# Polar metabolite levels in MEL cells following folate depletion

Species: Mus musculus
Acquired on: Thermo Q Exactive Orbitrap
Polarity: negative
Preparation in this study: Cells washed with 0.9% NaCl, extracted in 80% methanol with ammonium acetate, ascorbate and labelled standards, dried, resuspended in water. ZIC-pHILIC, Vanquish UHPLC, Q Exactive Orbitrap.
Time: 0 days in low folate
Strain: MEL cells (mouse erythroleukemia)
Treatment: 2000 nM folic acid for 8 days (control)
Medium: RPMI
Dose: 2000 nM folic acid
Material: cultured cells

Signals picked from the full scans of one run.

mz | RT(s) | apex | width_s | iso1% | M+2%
146.059 | 560 | 2.7e5 | 9 | - | -
519.097 | 563 | 3.0e4 | 11 | - | -
515.233 | 568 | 4.4e4 | 25 | - | -
73.029 | 576 | 5.6e5 | 11 | - | -
501.218 | 577 | 5.1e4 | 27 | - | -
506.054 | 579 | 4.7e4 | 9 | 23 | -
507.096 | 581 | 2.9e4 | 14 | - | -
505.096 | 583 | 4.8e5 | 7 | - | -
121.030 | 589 | 3.6e5 | 101 | - | -
72.993 | 589 | 3.5e5 | 25 | - | -
104.036 | 589 | 2.5e5 | 9 | - | -
507.151 | 589 | 1.8e5 | 5 | - | -
360.026 | 592 | 5.3e5 | 14 | - | -
351.095 | 592 | 4.3e5 | 9 | - | -
242.080 | 592 | 3.3e5 | 9 | - | -
507.080 | 593 | 6.0e4 | 11 | 21 | -
514.113 | 593 | 4.1e4 | 11 | - | -
278.003 | 596 | 2.7e5 | 23 | - | -
125.900 | 596 | 2.6e5 | 9 | - | -
350.051 | 598 | 3.9e5 | 16 | - | -
211.002 | 598 | 2.7e5 | 21 | - | -
334.127 | 598 | 2.6e5 | 16 | - | -
558.067 | 598 | 2.4e5 | 11 | - | -
116.036 | 598 | 2.1e5 | 124 | - | -
267.073 | 601 | 4.0e5 | 14 | - | -
175.080 | 601 | 3.2e5 | 9 | - | -
228.997 | 601 | 2.5e5 | 18 | - | -
114.056 | 601 | 1.9e5 | 60 | - | -
98.025 | 601 | 1.5e5 | 101 | - | -
102.020 | 601 | 1.2e5 | 32 | - | -
136.039 | 601 | 9.4e4 | 9 | - | -
175.037 | 603 | 5.4e5 | 18 | - | -
88.041 | 603 | 5.2e5 | 14 | - | -
330.046 | 603 | 4.5e5 | 11 | - | -
174.966 | 603 | 3.8e5 | 9 | - | -
376.042 | 603 | 3.6e5 | 39 | - | -
175.049 | 603 | 3.3e5 | 9 | - | -
175.009 | 603 | 2.6e5 | 21 | - | -
308.063 | 603 | 2.6e5 | 11 | - | -
175.043 | 603 | 2.4e5 | 11 | - | -
491.130 | 603 | 2.1e5 | 9 | - | -
174.972 | 603 | 1.7e5 | 7 | - | -
315.097 | 603 | 1.7e5 | 9 | - | -
517.143 | 603 | 6.8e4 | 9 | - | -
154.013 | 605 | 5.1e5 | 14 | - | -
272.055 | 605 | 4.2e5 | 11 | - | -
171.007 | 605 | 4.2e5 | 14 | - | -
174.962 | 605 | 4.0e5 | 14 | - | -
349.043 | 605 | 3.1e5 | 43 | - | -
392.053 | 605 | 3.1e5 | 37 | - | -
114.020 | 605 | 2.5e5 | 14 | - | -
437.021 | 605 | 2.5e5 | 18 | - | -
116.983 | 605 | 2.3e5 | 25 | - | -
341.111 | 605 | 1.5e5 | 11 | - | -
347.040 | 605 | 1.4e5 | 9 | - | -
122.025 | 605 | 1.1e5 | 108 | - | -
369.058 | 608 | 5.7e5 | 59 | - | -
76.970 | 608 | 4.5e5 | 196 | - | -
300.050 | 608 | 4.2e5 | 21 | - | -
229.013 | 608 | 3.6e5 | 14 | - | -
230.983 | 608 | 2.2e5 | 23 | - | -
168.013 | 608 | 1.4e5 | 9 | - | -
145.051 | 608 | 1.4e5 | 32 | - | -
215.005 | 608 | 1.0e5 | 9 | - | -
265.148 | 608 | 9.5e4 | 9 | - | -
386.067 | 610 | 5.4e5 | 57 | - | -
125.901 | 610 | 3.0e5 | 16 | - | -
466.003 | 610 | 1.9e5 | 16 | - | -
283.265 | 610 | 1.8e5 | 64 | - | -
290.968 | 610 | 1.3e5 | 14 | - | -
259.008 | 610 | 1.1e5 | 9 | - | -
241.218 | 610 | 1.1e5 | 57 | - | -
294.180 | 610 | 1.0e5 | 48 | - | -
125.036 | 610 | 7.0e4 | 27 | - | -
90.028 | 610 | 6.6e4 | 18 | - | -
163.062 | 610 | 6.5e4 | 9 | - | -
515.233 | 610 | 6.3e4 | 11 | - | -
513.089 | 612 | 3.8e5 | 10 | 19 | 3
487.102 | 612 | 3.0e5 | 14 | - | -
142.051 | 612 | 2.0e5 | 53 | - | -
394.053 | 612 | 1.8e5 | 32 | - | -
259.023 | 612 | 1.6e5 | 11 | - | -
125.047 | 612 | 1.4e5 | 11 | - | -
328.060 | 612 | 1.3e5 | 18 | - | -
113.000 | 612 | 1.1e5 | 30 | - | -
114.937 | 612 | 1.0e5 | 80 | - | -
368.031 | 612 | 9.1e4 | 11 | - | -
127.040 | 612 | 5.5e4 | 9 | - | -
130.015 | 614 | 1.1e5 | 46 | - | -
166.015 | 614 | 8.6e4 | 21 | - | -
138.020 | 614 | 7.7e4 | 34 | - | -
336.328 | 614 | 6.8e4 | 14 | - | -
118.999 | 614 | 6.3e4 | 16 | - | -
175.050 | 614 | 6.2e4 | 11 | - | -
166.055 | 617 | 3.5e5 | 269 | - | -
323.030 | 617 | 2.2e5 | 16 | - | -
234.026 | 617 | 2.1e5 | 16 | - | -
132.868 | 617 | 2.0e5 | 30 | - | -
144.976 | 617 | 1.9e5 | 433 | - | -
237.125 | 617 | 1.8e5 | 432 | - | -
804.095 | 617 | 1.7e5 | 11 | - | -
201.017 | 617 | 1.3e5 | 11 | - | -
409.009 | 617 | 1.1e5 | 34 | - | -
370.061 | 617 | 9.0e4 | 34 | - | -
80.965 | 617 | 9.0e4 | 51 | - | -
289.021 | 617 | 8.6e4 | 11 | - | -
137.036 | 617 | 7.5e4 | 32 | - | -
166.044 | 617 | 5.4e4 | 9 | - | -
280.104 | 617 | 5.2e4 | 9 | - | -
628.061 | 619 | 4.6e5 | 16 | 24 | -
243.099 | 619 | 2.6e5 | 14 | - | -
135.971 | 619 | 2.2e5 | 132 | - | -
377.014 | 619 | 1.9e5 | 11 | - | -
311.170 | 619 | 1.9e5 | 136 | - | -
306.068 | 619 | 1.8e5 | 9 | - | -
120.030 | 619 | 1.6e5 | 11 | - | -
294.050 | 619 | 1.6e5 | 11 | - | -
158.083 | 619 | 1.5e5 | 64 | - | -
387.069 | 619 | 1.4e5 | 37 | - | -
322.046 | 619 | 1.4e5 | 14 | - | -
203.068 | 619 | 1.3e5 | 23 | - | -
644.027 | 619 | 1.3e5 | 11 | - | -
331.049 | 619 | 1.1e5 | 18 | - | -
323.063 | 619 | 1.1e5 | 46 | - | -
136.863 | 619 | 9.2e4 | 11 | - | -
214.833 | 619 | 6.9e4 | 28 | - | -
507.055 | 619 | 6.0e4 | 7 | - | -
501.218 | 619 | 5.5e4 | 23 | - | -
212.003 | 619 | 5.4e4 | 21 | - | -
502.221 | 619 | 3.0e4 | 9 | - | -
379.030 | 621 | 5.2e5 | 11 | - | -
246.969 | 621 | 2.3e5 | 14 | - | -
164.057 | 621 | 2.0e5 | 18 | - | -
73.030 | 621 | 1.7e5 | 32 | - | -
175.088 | 621 | 1.3e5 | 9 | - | -
111.020 | 621 | 9.9e4 | 21 | - | -
367.007 | 621 | 8.1e4 | 9 | - | -
185.082 | 621 | 6.1e4 | 14 | - | -
223.799 | 621 | 6.0e4 | 32 | - | -
278.035 | 621 | 5.3e4 | 11 | - | -
218.031 | 624 | 5.6e5 | 46 | 12 | -
110.025 | 624 | 3.7e5 | 329 | - | -
382.552 | 624 | 2.7e5 | 14 | - | -
254.698 | 624 | 2.3e5 | 11 | - | -
190.973 | 624 | 1.5e5 | 11 | - | -
471.027 | 624 | 1.4e5 | 32 | - | -
281.249 | 624 | 1.2e5 | 69 | - | -
866.132 | 624 | 1.1e5 | 16 | - | -
253.218 | 624 | 9.2e4 | 55 | - | -
114.020 | 624 | 8.4e4 | 53 | - | -
339.059 | 624 | 7.3e4 | 9 | - | -
511.964 | 624 | 6.6e4 | 14 | 47 | 14
194.992 | 624 | 5.7e4 | 14 | - | -
93.035 | 624 | 5.3e4 | 16 | - | -
159.067 | 624 | 5.0e4 | 11 | - | -
163.062 | 624 | 4.2e4 | 11 | - | -
174.955 | 624 | 4.0e4 | 11 | - | -
161.010 | 626 | 3.3e5 | 185 | - | -
410.565 | 626 | 2.6e5 | 14 | - | -
157.124 | 626 | 2.4e5 | 546 | - | -
489.995 | 626 | 2.2e5 | 16 | - | -
256.237 | 626 | 1.6e5 | 62 | - | -
199.171 | 626 | 1.3e5 | 197 | - | -
432.560 | 626 | 1.2e5 | 14 | - | -
367.077 | 626 | 8.8e4 | 25 | - | -
137.941 | 626 | 8.4e4 | 44 | - | -
129.092 | 626 | 7.8e4 | 34 | - | -
151.052 | 626 | 7.3e4 | 16 | - | -
363.099 | 626 | 6.4e4 | 14 | - | -
173.958 | 626 | 5.6e4 | 28 | - | -
173.119 | 626 | 4.0e4 | 16 | - | -
96.978 | 628 | 2.7e5 | 21 | - | -
116.960 | 628 | 2.4e5 | 60 | - | -
191.011 | 628 | 1.6e5 | 14 | - | -
171.042 | 628 | 9.3e4 | 11 | - | -
326.189 | 628 | 5.4e4 | 11 | - | -
144.031 | 628 | 4.9e4 | 11 | - | -
127.999 | 630 | 2.7e5 | 48 | - | -
229.084 | 630 | 2.5e5 | 16 | - | -
191.029 | 630 | 1.7e5 | 14 | - | -
198.955 | 630 | 1.2e5 | 44 | - | -
217.017 | 630 | 1.1e5 | 16 | - | -
122.968 | 630 | 1.0e5 | 46 | - | -
171.103 | 630 | 7.7e4 | 44 | - | -
389.035 | 630 | 7.3e4 | 18 | - | -
177.041 | 630 | 6.8e4 | 21 | - | -
191.108 | 630 | 6.6e4 | 32 | - | -
175.086 | 630 | 6.6e4 | 25 | - | -
212.835 | 630 | 6.5e4 | 30 | - | -
367.034 | 630 | 6.4e4 | 12 | - | -
277.145 | 630 | 5.7e4 | 9 | - | -
190.949 | 630 | 5.7e4 | 11 | - | -
231.028 | 630 | 5.5e4 | 9 | - | -
83.014 | 633 | 3.9e5 | 34 | - | -
294.994 | 633 | 3.8e5 | 25 | - | -
408.048 | 633 | 3.4e5 | 30 | - | -
227.202 | 633 | 1.5e5 | 311 | - | -
305.052 | 633 | 1.4e5 | 39 | - | -
367.029 | 633 | 1.3e5 | 12 | - | -
421.040 | 633 | 1.2e5 | 18 | - | -
